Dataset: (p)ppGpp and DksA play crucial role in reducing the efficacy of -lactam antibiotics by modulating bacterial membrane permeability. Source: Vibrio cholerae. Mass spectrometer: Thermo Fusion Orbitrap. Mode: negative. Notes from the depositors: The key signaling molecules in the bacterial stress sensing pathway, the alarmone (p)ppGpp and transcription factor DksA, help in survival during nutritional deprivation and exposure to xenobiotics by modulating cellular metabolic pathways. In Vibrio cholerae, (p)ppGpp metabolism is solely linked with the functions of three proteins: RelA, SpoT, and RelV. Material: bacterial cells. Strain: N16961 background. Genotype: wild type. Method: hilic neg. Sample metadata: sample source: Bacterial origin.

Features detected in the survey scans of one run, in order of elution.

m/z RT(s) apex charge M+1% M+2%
334.8958 421 8.8e3 - - -
360.8227 421 6.6e3 - - -
94.9804 421 6.5e3 - - -
213.1496 421 6.0e3 - - -
362.8201 421 5.7e3 - - -
432.8729 421 5.5e3 - - -
110.0246 421 5.5e3 - - -
134.0470 423 3.9e4 - - -
270.8588 423 3.2e4 - - -
236.8613 423 2.1e4 - - -
370.8333 423 1.9e4 - - -
334.8384 423 1.8e4 - - -
272.8563 423 1.8e4 - - -
167.8775 423 1.8e4 - - -
432.8153 423 1.7e4 - - -
169.8772 423 1.6e4 - - -
160.9492 423 1.6e4 - - -
134.9255 423 1.5e4 - - -
326.8252 423 1.4e4 - - -
468.8103 423 1.4e4 - - -
116.9594 423 1.0e4 - - -
424.8024 423 9.9e3 - - -
370.8151 423 9.3e3 - - -
328.8227 423 6.2e3 - - -
114.9801 425 4.9e4 - - -
252.8926 425 4.6e4 - - -
350.8697 425 3.6e4 - - -
394.8595 425 3.1e4 - - -
296.8825 425 2.7e4 - - -
492.8370 425 2.1e4 - - -
448.8468 425 2.1e4 - - -
925.2452 425 2.0e4 - - -
564.7898 425 1.7e4 - - -
224.1657 425 1.5e4 - - -
530.7926 425 1.1e4 - - -
254.8907 425 1.0e4 - - -
628.7692 425 9.8e3 - - -
450.8451 425 8.2e3 - - -
352.8679 425 8.0e3 - - -
156.9641 425 6.9e3 - - -
314.9801 425 5.8e3 - - -
298.8807 425 5.7e3 - - -
354.8202 425 5.4e3 - - -
272.8744 425 5.0e3 - - -
566.7875 427 1.5e4 - - -
546.8238 427 1.5e4 - - -
282.8857 427 8.8e3 - - -
144.9544 427 8.1e3 - - -
648.7520 427 7.4e3 - - -
674.7751 427 6.8e3 - - -
414.8413 427 5.7e3 - - -
746.7277 427 5.4e3 - - -
650.7490 427 5.2e3 - - -
378.8645 428 4.4e4 - - -
280.8876 428 4.0e4 - - -
476.8417 428 3.7e4 - - -
482.8440 428 2.5e4 - - -
386.8647 428 1.8e4 - - -
438.8860 428 1.5e4 - - -
884.7433 428 1.4e4 - - -
380.8628 428 1.3e4 - - -
788.7661 428 1.3e4 - - -
412.8619 428 1.3e4 - - -
478.8397 428 1.2e4 - - -
478.8569 428 1.2e4 - - -
762.7417 428 9.7e3 - - -
264.9609 428 9.5e3 - - -
560.8029 428 9.4e3 - - -
690.7893 428 9.4e3 - - -
676.7921 428 8.7e3 - - -
580.8213 428 7.8e3 - - -
134.9444 428 7.2e3 - - -
550.7745 428 6.9e3 - - -
396.8767 428 6.9e3 - - -
468.8284 428 6.8e3 - - -
160.9679 428 6.7e3 - - -
142.9539 428 6.6e3 - - -
536.8813 430 5.2e4 - - -
356.9414 430 5.2e4 - - -
786.7869 430 4.9e4 - - -
882.7657 430 4.8e4 - - -
454.9178 430 4.6e4 - - -
242.9505 430 4.4e4 - - -
426.8776 430 4.0e4 - - -
770.7732 430 3.7e4 - - -
330.8982 430 3.5e4 - - -
422.8909 430 3.5e4 - - -
384.8672 430 3.2e4 - - -
139.9755 430 3.2e4 - - -
606.8638 430 3.0e4 - - -
650.8539 430 2.8e4 - - -
286.8901 430 2.7e4 - - -
354.9247 430 2.7e4 - - -
552.8767 430 2.7e4 - - -
428.8751 430 2.6e4 - - -
690.8081 430 2.5e4 - - -
590.8500 430 2.3e4 - - -
772.7714 430 2.3e4 - - -
524.8548 430 2.2e4 - - -
118.9306 430 2.0e4 - - -
662.7671 430 2.0e4 - - -
634.8399 430 1.9e4 - - -
454.8995 430 1.8e4 - - -
230.9235 430 1.8e4 - - -
742.7785 430 1.7e4 - - -
226.9367 430 1.7e4 - - -
590.8144 430 1.7e4 - - -
658.7795 430 1.6e4 - - -
592.8306 430 1.6e4 - - -
484.8417 430 1.6e4 - - -
326.9119 430 1.6e4 - - -
536.8632 430 1.6e4 - - -
664.7649 430 1.6e4 - - -
644.8008 430 1.6e4 - - -
143.9704 430 1.4e4 - - -
314.9309 430 1.4e4 - - -
288.8876 430 1.3e4 - - -
314.8850 430 1.3e4 - - -
212.9574 430 1.1e4 - - -
256.9473 430 1.1e4 - - -
187.0015 430 1.1e4 - - -
744.7765 430 1.1e4 - - -
356.9224 430 1.0e4 - - -
97.9771 430 1.0e4 - - -
258.9643 430 8.9e3 - - -
528.8317 430 7.7e3 - - -
726.7466 430 7.6e3 - - -
842.7532 430 7.5e3 - - -
232.9208 430 6.7e3 - - -
370.8514 430 6.6e3 - - -
728.7622 430 6.4e3 - - -
151.0611 430 6.0e3 - - -
157.5154 432 4.1e4 - - -
156.4687 432 3.9e4 - - -
532.9251 432 3.7e4 - - -
630.9022 432 1.1e4 - - -
646.7965 432 9.6e3 - - -
420.9327 434 3.3e4 - - -
322.9953 436 5.3e4 - - -
576.9518 437 3.4e4 - - -
598.9549 437 2.0e4 - - -
171.0275 437 1.4e4 - - -
178.9726 439 5.1e4 - - -
141.4630 439 4.5e4 - - -
550.9493 439 2.6e4 - - -
84.9905 439 2.1e4 - - -
546.9807 439 2.0e4 - - -
144.0242 439 1.7e4 - - -
248.9869 439 1.6e4 - - -
673.9744 439 1.5e4 - - -
282.9759 441 5.4e4 - - -
450.9802 441 4.3e4 - - -
545.9726 441 2.9e4 - - -
320.9711 441 2.9e4 - - -
314.9690 441 2.5e4 - - -
305.0851 441 2.2e4 - - -
266.9631 441 2.0e4 - - -
141.0860 441 1.8e4 - - -
363.9855 441 1.8e4 - - -
606.9712 441 1.8e4 - - -
647.9720 441 1.8e4 - - -
736.9657 441 1.8e4 - - -
223.0595 441 1.6e4 - - -
127.0184 441 1.6e4 - - -
528.9671 441 1.6e4 - - -
518.9673 441 1.6e4 - - -
600.9706 441 1.6e4 - - -
222.9787 441 1.5e4 - - -
628.9656 441 1.4e4 - - -
687.0076 442 5.0e4 - - -
141.1147 442 4.5e4 - - -
533.9920 442 4.3e4 - - -
142.9959 442 4.0e4 - - -
225.1108 442 3.7e4 - - -
710.4813 442 3.6e4 - - -
632.9520 442 3.1e4 - - -
306.4457 442 2.8e4 - - -
721.9597 442 2.7e4 - - -
303.6106 442 2.7e4 - - -
166.9937 442 2.7e4 - - -
102.9567 442 2.7e4 - - -
82.0032 442 2.5e4 - - -
538.9648 442 2.3e4 - - -
140.9747 442 2.2e4 - - -
141.0593 442 2.2e4 - - -
872.0381 442 2.2e4 - - -
223.0619 442 2.1e4 - - -
389.0604 442 2.1e4 - - -
141.0438 442 1.9e4 - - -
222.1365 442 1.9e4 - - -
729.9756 442 1.9e4 - - -
316.9842 442 1.8e4 - - -
740.9586 442 1.7e4 - - -
504.9713 442 1.6e4 - - -
484.9775 442 1.6e4 - - -
658.9763 442 1.6e4 - - -
860.9956 444 5.5e4 - - -
141.0394 444 4.7e4 - - -
854.9974 444 4.5e4 - - -
731.9923 444 4.5e4 - - -
282.9579 444 4.3e4 - - -
813.9955 444 4.1e4 - - -
616.4971 444 4.0e4 - - -
920.0480 444 3.9e4 - - -
838.0432 444 3.8e4 - - -
686.0177 444 3.8e4 - - -
364.9610 444 3.7e4 - - -
914.9875 444 3.7e4 - - -
825.9758 444 3.4e4 - - -
673.0288 444 3.4e4 - - -
944.0080 444 3.3e4 - - -
567.9859 444 3.0e4 - - -
912.9519 444 2.7e4 - - -
304.9558 444 2.6e4 - - -
878.9618 444 2.6e4 - - -
885.9656 444 2.5e4 - - -
913.0394 444 2.3e4 - - -
803.9626 444 2.3e4 - - -
955.9890 444 2.2e4 - - -
688.9733 444 2.0e4 - - -
140.9638 444 2.0e4 - - -
140.9841 444 1.9e4 - - -
141.0690 444 1.9e4 - - -
748.9455 444 1.9e4 - - -
430.9691 444 1.9e4 - - -
650.4913 444 1.9e4 - - -
942.9990 444 1.9e4 - - -
140.0091 444 1.8e4 - - -
140.8327 444 1.7e4 - - -
594.9759 444 1.6e4 - - -
141.1178 444 1.6e4 - - -
546.9623 444 1.5e4 - - -
200.9726 444 1.3e4 - - -
126.9832 444 1.0e4 - - -
680.9581 446 5.4e4 1 29 -
716.9972 446 5.4e4 - - -
780.5033 446 5.0e4 - - -
739.5019 446 5.0e4 - - -
850.0243 446 5.0e4 - - -
594.9894 446 5.0e4 - - -
746.9869 446 4.8e4 - - -
866.9787 446 4.6e4 - - -
702.9707 446 4.4e4 - - -
620.9681 446 4.1e4 - - -
198.9755 446 4.0e4 - - -
661.9698 446 3.8e4 - - -
743.9734 446 3.7e4 - - -
843.0163 446 3.5e4 - - -
751.4830 446 3.5e4 - - -
897.5309 446 3.5e4 - - -
577.0098 446 3.4e4 - - -
260.9760 446 3.4e4 - - -
932.0277 446 3.4e4 - - -
705.9855 446 3.3e4 - - -
446.9819 446 3.3e4 - - -
784.9745 446 3.2e4 - - -
575.4957 446 3.0e4 - - -
764.9767 446 2.9e4 - - -
802.0153 446 2.9e4 - - -
348.9663 446 2.8e4 - - -
720.0119 446 2.7e4 - - -
679.0103 446 2.6e4 - - -
967.9688 446 2.5e4 - - -
891.5287 446 2.3e4 - - -
579.9667 446 2.2e4 - - -
610.9880 446 2.2e4 - - -
528.9852 446 2.2e4 - - -
553.0117 446 2.2e4 - - -
920.5482 446 2.1e4 - - -
831.0359 446 2.1e4 - - -
884.9570 446 2.0e4 - - -
799.9700 446 2.0e4 - - -
691.2091 446 1.8e4 - - -
623.9827 446 1.6e4 - - -
966.9601 446 1.5e4 - - -
617.2245 446 1.3e4 - - -
479.9782 446 1.2e4 - - -
126.6212 446 9.6e3 - - -
141.4618 448 5.0e4 - - -
141.0346 448 4.9e4 - - -
140.9178 448 4.0e4 - - -
796.9574 448 3.5e4 - - -
140.9928 448 3.5e4 - - -
635.9625 448 3.2e4 - - -
140.9466 448 3.0e4 - - -
606.9991 448 2.8e4 - - -
658.9554 448 2.7e4 - - -
446.9639 448 2.7e4 - - -
712.9632 448 2.2e4 - - -
688.9452 448 2.2e4 - - -
717.9660 448 2.2e4 - - -
860.9386 448 1.9e4 - - -
822.9616 448 1.6e4 - - -
443.9960 448 1.6e4 - - -
763.9661 448 1.2e4 - - -
368.9769 450 3.2e4 - - -
143.9912 450 2.8e4 - - -
630.9603 450 2.5e4 - - -
346.9741 450 2.5e4 - - -
418.9744 450 2.5e4 - - -
386.9431 450 1.6e4 - - -
466.9539 451 1.8e4 - - -
548.9572 451 1.6e4 - - -
286.9740 451 1.4e4 - - -
344.9584 453 4.4e4 - - -
384.9510 453 2.0e4 - - -
204.9707 453 1.9e4 - - -
238.9682 453 1.8e4 - - -
524.9386 453 1.7e4 - - -
119.9468 453 1.6e4 - - -
74.9617 453 1.4e4 - - -
118.9516 453 1.3e4 - - -
222.9368 453 1.1e4 - - -
248.9396 453 8.6e3 - - -
144.9753 453 8.1e3 - - -
442.9094 453 7.6e3 - - -
532.9260 453 7.5e3 - - -
240.9652 453 5.7e3 - - -
346.9168 453 5.4e3 - - -
220.9446 455 2.0e4 - - -
442.9355 455 1.8e4 - - -
302.9479 455 1.6e4 - - -
458.9668 455 1.5e4 - - -
320.9140 455 1.4e4 - - -
402.9170 455 1.3e4 - - -
540.9124 455 1.1e4 - - -
500.8938 455 1.0e4 - - -
458.8836 455 9.1e3 - - -
564.9315 455 8.0e3 - - -
171.8742 455 7.0e3 - - -
380.9350 455 5.7e3 - - -
466.8967 455 5.7e3 - - -
322.9112 455 5.2e3 - - -
556.9437 455 5.0e3 - - -
336.9453 457 1.4e4 - - -
418.8909 457 1.3e4 - - -
254.9421 457 1.3e4 - - -
582.8973 457 1.2e4 - - -
400.9249 457 1.1e4 - - -
622.9161 457 9.4e3 - - -
180.8399 457 8.8e3 - - -
434.9223 457 7.5e3 - - -
240.9080 457 7.5e3 - - -
159.9922 457 7.5e3 - - -
498.9020 457 6.5e3 - - -
622.8327 457 6.2e3 - - -
289.0495 457 6.2e3 - - -
384.8935 457 5.5e3 - - -
476.9323 457 5.0e3 - - -
135.0504 457 4.9e3 - - -
360.9324 458 2.5e4 - - -
207.0463 458 1.6e4 - - -
124.0421 458 1.4e4 - - -
426.0225 458 7.2e3 - - -
540.8872 458 6.5e3 - - -
220.8873 458 6.0e3 - - -
264.9136 458 6.0e3 - - -
241.1811 458 5.7e3 - - -
121.9439 458 5.6e3 - - -
376.9637 460 1.9e4 - - -
146.0457 460 1.4e4 - - -
111.0273 460 1.2e4 - - -
346.0561 460 1.1e4 - - -
598.8711 460 1.0e4 - - -
132.8677 460 7.8e3 - - -
376.8804 460 7.2e3 - - -
128.9594 460 7.1e3 - - -
312.9009 460 6.8e3 - - -
556.8606 460 5.4e3 - - -
238.9108 462 1.8e4 - - -
154.0621 462 1.7e4 - - -
115.0035 462 1.2e4 - - -
259.0226 462 1.1e4 - - -
450.8963 462 8.5e3 - - -
420.8885 462 7.5e3 - - -
638.8900 462 6.4e3 - - -
354.9166 462 6.1e3 - - -
330.8720 462 5.3e3 - - -
274.8874 462 5.2e3 - - -
134.8945 464 4.7e4 - - -
94.9249 464 2.1e4 - - -
318.9217 464 1.5e4 - - -
214.8663 464 6.4e3 - - -
410.8204 464 6.2e3 - - -
590.8016 464 5.8e3 - - -
302.8905 464 5.7e3 - - -
540.8295 464 5.2e3 - - -
376.9063 466 2.2e4 - - -
294.9605 466 1.8e4 - - -
334.8958 466 1.4e4 - - -
171.0063 466 8.5e3 - - -
338.8852 466 8.3e3 - - -
416.8990 466 8.0e3 - - -
392.8544 466 7.6e3 - - -
474.8574 466 5.8e3 - - -
352.9192 467 1.4e4 - - -
516.8678 467 1.3e4 - - -
458.9096 467 1.2e4 - - -
474.9408 467 7.8e3 - - -
328.8748 467 6.6e3 - - -
